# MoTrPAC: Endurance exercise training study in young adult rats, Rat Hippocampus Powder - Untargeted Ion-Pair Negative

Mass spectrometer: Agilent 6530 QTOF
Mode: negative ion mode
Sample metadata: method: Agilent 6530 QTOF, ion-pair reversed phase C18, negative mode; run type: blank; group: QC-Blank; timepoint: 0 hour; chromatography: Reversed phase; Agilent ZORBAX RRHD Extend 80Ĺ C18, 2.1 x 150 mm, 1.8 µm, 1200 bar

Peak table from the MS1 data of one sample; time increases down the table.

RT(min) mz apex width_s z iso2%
6.65 676.911 1.1e3 17 - -
6.65 650.954 1.1e3 6 - -
6.65 498.927 1.0e3 7 - -
6.65 846.938 9.9e2 33 - -
6.65 818.887 9.7e2 13 - -
6.65 580.927 9.0e2 20 - -
6.65 768.974 7.3e2 9 - -
6.67 118.925 1.0e3 24 - -
6.67 858.888 8.7e2 10 - -
6.67 223.020 6.5e2 12 - -
6.69 566.969 1.2e3 12 - -
6.69 764.930 1.1e3 7 - -
6.69 636.882 9.9e2 9 - -
6.69 702.902 9.3e2 16 - -
6.69 850.890 7.0e2 7 - -
6.70 552.880 8.9e2 5 - -
6.70 641.946 7.5e2 13 - -
6.70 898.845 7.0e2 9 - -
6.70 812.855 7.0e2 8 - -
6.70 722.869 6.4e2 9 - -
6.72 634.927 1.2e3 8 - -
6.72 740.926 1.1e3 17 - -
6.72 596.955 9.5e2 14 - -
6.72 786.978 9.4e2 37 - -
6.72 784.906 8.9e2 8 - -
6.72 864.928 8.8e2 7 - -
6.72 900.897 8.7e2 19 - -
6.72 734.890 8.6e2 27 - -
6.72 542.962 8.4e2 7 - -
6.72 116.973 8.1e2 10 - -
6.72 486.973 7.6e2 15 - -
6.72 838.852 6.8e2 10 - -
6.74 616.927 1.8e3 11 - -
6.74 698.932 1.6e3 22 - -
6.74 614.977 1.1e3 34 - -
6.74 674.941 1.1e3 24 - -
6.74 784.920 8.7e2 11 - -
6.74 560.933 8.4e2 8 - -
6.74 650.946 8.2e2 10 - -
6.74 502.897 8.0e2 9 - -
6.74 477.140 6.5e2 6 - -
6.74 836.860 6.2e2 12 - -
6.75 562.977 1.6e3 7 - -
6.75 608.964 9.0e2 16 - -
6.75 712.867 7.8e2 11 - -
6.75 744.990 7.5e2 8 - -
6.75 723.952 6.8e2 10 - -
6.75 738.966 6.2e2 5 - -
6.75 714.881 6.2e2 5 - -
6.77 642.938 1.5e3 43 - -
6.77 764.943 1.4e3 60 - -
6.77 572.989 1.3e3 78 - -
6.77 484.976 1.0e3 8 - -
6.77 696.979 9.9e2 13 - -
6.77 638.880 9.5e2 16 - -
6.77 520.963 7.8e2 5 - -
6.77 800.920 6.9e2 8 - -
6.77 628.874 6.4e2 11 - -
6.77 632.887 6.1e2 7 - -
6.79 588.978 1.7e3 55 - -
6.79 599.960 8.7e2 27 - -
6.79 635.007 8.4e2 75 - -
6.79 754.863 7.4e2 11 - -
6.79 456.931 7.3e2 8 - -
6.79 888.935 6.2e2 11 - -
6.80 490.986 1.4e3 18 - -
6.80 622.916 1.2e3 6 - -
6.80 762.876 8.8e2 9 - -
6.80 548.971 8.1e2 5 - -
6.80 734.838 7.3e2 10 - -
6.80 884.890 6.1e2 6 - -
6.82 616.937 1.7e3 16 - -
6.82 706.946 1.6e3 27 - -
6.82 728.961 1.3e3 21 - -
6.82 490.157 1.2e3 11 - -
6.82 822.940 1.1e3 6 - -
6.82 534.927 1.0e3 8 - -
6.82 798.932 9.7e2 20 - -
6.82 641.953 9.5e2 6 - -
6.82 694.897 8.7e2 4 - -
6.82 526.970 7.3e2 5 - -
6.82 681.963 7.2e2 9 - -
6.82 633.030 6.3e2 21 - -
6.84 236.972 1.2e3 16 - -
6.84 734.900 1.1e3 6 - -
6.84 481.986 1.0e3 27 - -
6.84 742.909 9.6e2 16 - -
6.84 436.950 9.5e2 9 - -
6.84 699.929 6.6e2 12 - -
6.85 576.937 1.6e3 20 - -
6.85 684.938 1.1e3 9 - -
6.85 736.898 1.0e3 10 - -
6.85 638.955 9.5e2 11 - -
6.85 532.919 7.2e2 8 - -
6.85 814.836 6.2e2 10 - -
6.87 592.936 1.1e3 6 - -
6.87 708.932 8.1e2 9 - -
6.89 706.956 1.6e3 9 - -
6.89 692.921 1.1e3 10 - -
6.89 258.991 9.6e2 24 - -
6.89 826.901 6.7e2 8 - -
6.90 158.940 8.0e2 9 - -
6.90 732.950 7.9e2 7 - -
6.92 646.964 1.6e3 38 - -
6.92 784.904 8.3e2 5 - -
6.92 584.947 7.8e2 6 - -
6.94 499.984 1.1e3 18 - -
6.94 592.945 1.0e3 19 - -
6.94 636.884 9.6e2 19 - -
6.94 648.975 9.2e2 16 - -
6.94 665.967 8.8e2 15 - -
6.94 532.975 8.5e2 23 - -
6.94 806.934 8.1e2 23 - -
6.94 720.950 7.3e2 9 - -
6.94 316.977 7.1e2 9 - -
6.94 818.894 7.1e2 24 - -
6.94 678.959 7.0e2 11 - -
6.95 698.942 1.3e3 14 - -
6.95 476.962 1.1e3 6 - -
6.95 625.945 9.7e2 9 - -
6.95 776.900 8.1e2 8 - -
6.95 690.966 7.2e2 9 - -
6.97 688.966 1.3e3 13 - -
6.97 564.969 1.3e3 25 - -
6.97 608.971 1.1e3 9 - -
6.97 525.948 1.0e3 8 - -
6.97 957.971 8.9e2 10 - -
6.97 506.992 7.7e2 8 - -
6.97 604.904 6.9e2 7 - -
6.99 576.931 1.4e3 22 1 -
6.99 492.942 1.0e3 9 - -
6.99 484.970 8.7e2 7 - -
6.99 748.941 8.2e2 11 - -
6.99 119.947 7.9e2 14 - -
6.99 392.964 7.4e2 11 - -
6.99 744.985 6.8e2 17 - -
6.99 882.897 6.2e2 9 - -
7.00 728.957 1.3e3 7 - -
7.00 368.154 1.3e3 31 - -
7.00 589.976 1.2e3 14 - -
7.00 629.994 1.2e3 85 - -
7.00 634.927 1.2e3 20 - -
7.00 660.902 1.0e3 13 - -
7.00 816.912 7.4e2 24 - -
7.00 619.929 6.6e2 8 - -
7.00 725.920 6.5e2 9 - -
7.00 946.936 6.4e2 12 - -
7.00 557.971 6.3e2 9 - -
7.00 1040.037 6.3e2 21 - -
7.00 550.891 6.0e2 14 - -
7.02 674.948 9.9e2 12 - -
7.02 822.933 9.2e2 7 - -
7.02 758.922 7.9e2 21 - -
7.02 507.032 7.0e2 9 - -
7.02 856.930 6.0e2 16 - -
7.04 538.996 1.2e3 21 - -
7.04 780.948 1.1e3 13 - -
7.04 658.927 1.0e3 9 - -
7.04 750.941 6.1e2 12 - -
7.05 553.009 7.8e2 15 - -
7.05 631.026 7.1e2 19 - -
7.07 524.972 1.6e3 40 - -
7.07 501.962 1.2e3 10 - -
7.07 648.967 1.1e3 10 - -
7.07 583.964 8.6e2 25 - -
7.07 705.977 7.4e2 10 - -
7.07 517.957 6.8e2 9 - -
7.07 766.935 6.5e2 15 - -
7.07 760.917 6.2e2 9 - -
7.09 673.958 6.2e2 8 - -
7.10 624.948 1.5e3 9 - -
7.10 740.933 1.2e3 27 - -
7.10 756.944 9.1e2 22 - -
7.10 510.936 8.1e2 11 - -
7.10 500.106 7.1e2 14 - -
7.10 922.927 6.0e2 22 - -
7.12 640.942 1.6e3 12 - -
7.12 534.919 1.2e3 13 - -
7.12 706.947 1.2e3 13 - -
7.12 547.991 9.1e2 40 - -
7.12 683.933 9.1e2 11 - -
7.12 464.015 8.2e2 41 - -
7.12 538.929 6.7e2 12 - -
7.12 786.918 6.6e2 12 - -
7.14 600.949 1.7e3 12 - -
7.14 536.913 1.1e3 40 - -
7.14 644.987 1.1e3 21 - -
7.14 605.977 1.0e3 20 - -
7.14 824.915 1.0e3 25 - -
7.14 681.967 8.6e2 14 - -
7.14 886.954 8.4e2 10 - -
7.14 596.957 6.5e2 9 - -
7.14 906.917 6.4e2 17 - -
7.15 601.932 1.0e3 6 - -
7.15 382.984 9.1e2 16 - -
7.15 659.932 8.0e2 14 - -
7.15 594.023 7.9e2 20 - -
7.17 523.973 1.3e3 11 - -
7.17 608.971 1.0e3 5 - -
7.17 408.983 8.8e2 47 - -
